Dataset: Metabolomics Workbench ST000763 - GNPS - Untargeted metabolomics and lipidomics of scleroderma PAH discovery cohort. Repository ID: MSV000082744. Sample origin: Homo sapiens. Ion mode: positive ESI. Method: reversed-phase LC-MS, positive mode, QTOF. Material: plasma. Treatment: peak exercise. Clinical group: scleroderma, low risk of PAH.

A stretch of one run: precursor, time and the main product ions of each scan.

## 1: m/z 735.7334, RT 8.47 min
735.7308:100 88.1133:26 630.6147:15 648.6270:6 264.2673:2 612.6025:1 733.4106:1

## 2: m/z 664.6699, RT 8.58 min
646.6390:100 629.5352:23 279.2859:15 647.6666:10 278.2843:10 628.6288:9 280.2913:6 608.3907:6 647.5411:6 59.0633:4 552.3306:3 496.2639:3 297.2973:3 577.4103:3 616.6258:2 563.4020:2 646.5582:2

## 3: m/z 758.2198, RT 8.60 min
758.2207:100 184.0731:23 281.0495:14 503.1059:9 341.0162:8 429.0889:7 355.0738:4 673.6283:4 221.0847:3 415.0285:3 326.9579:2 207.0330:1 282.2755:1 147.0664:1 741.5391:1

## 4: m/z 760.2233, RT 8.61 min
760.2184:100 184.0735:35 281.0490:7 505.1104:7 431.0843:4 417.0295:3 504.1099:3 283.0570:2 357.0699:2 221.0827:2 341.0113:2 503.1185:2 430.3352:2 659.6106:2 185.0752:2 343.0129:2 430.0847:2 147.0668:1 223.0820:1 283.0450:1 355.0692:1

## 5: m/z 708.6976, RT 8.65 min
708.6917:100 593.5169:11 386.3483:11 593.5629:10 691.4974:9 88.1138:9 691.5605:7 59.0629:5 673.5726:4 607.6161:4 413.2637:3 385.3409:2 385.3588:2 673.5438:2 691.4634:2 387.3650:2 667.2363:2 663.4427:2 663.6718:2 631.6169:1 621.6255:1 337.2769:1 318.1544:1 663.4846:1 645.6072:1 102.1349:1 387.3467:1 59.0705:1

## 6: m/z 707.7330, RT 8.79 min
707.7377:100 88.1130:25 620.6318:9 667.2345:2 630.5359:2 602.6150:2 644.6403:1 59.0629:1

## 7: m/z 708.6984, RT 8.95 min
708.6943:100 549.4868:16 411.3405:12 59.0634:11 385.3430:8 407.3118:6 409.3315:6 673.5922:5 435.3499:4 691.5792:3 88.1129:3 463.3770:3 593.5574:3 603.5342:3 691.7311:3 437.3647:3 691.4638:2 691.5215:2 631.5679:2 521.4607:2 435.3319:2 575.5095:2 673.7197:2 575.4934:2 603.5112:2 339.2969:1 491.4019:1 691.6121:1

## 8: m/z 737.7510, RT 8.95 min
737.7479:100 702.5760:26 88.1130:23 632.6340:12 650.6438:11 579.5298:10 720.5859:8 684.5645:7 432.2897:5 431.2822:5 179.0006:4 720.5383:3 264.2652:2 180.0003:2 432.2686:2 735.4434:1 450.2988:1 612.7584:1 102.1291:1 614.6193:1 677.5115:1 661.5454:1 433.2580:1 59.0645:1 448.2885:1 719.6436:1 448.2702:1 252.2679:1

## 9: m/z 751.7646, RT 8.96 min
751.7610:100 710.3792:66 88.1129:31 646.6462:13 102.1289:8 711.3729:6 716.5836:4 664.6514:4 652.6547:4 664.6734:3 310.3145:3 278.2906:2 89.1161:2 632.6235:2 709.3782:2 634.6503:2 691.5236:1

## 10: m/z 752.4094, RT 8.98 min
711.3787:100 752.4056:19 88.1130:3 647.6522:2

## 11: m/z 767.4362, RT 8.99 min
767.4323:100 709.3790:22 310.3110:2 750.5431:2 102.1298:1 184.0722:1 88.1132:1

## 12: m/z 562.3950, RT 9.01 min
562.4008:100 88.1123:34 545.4707:5 504.2009:2
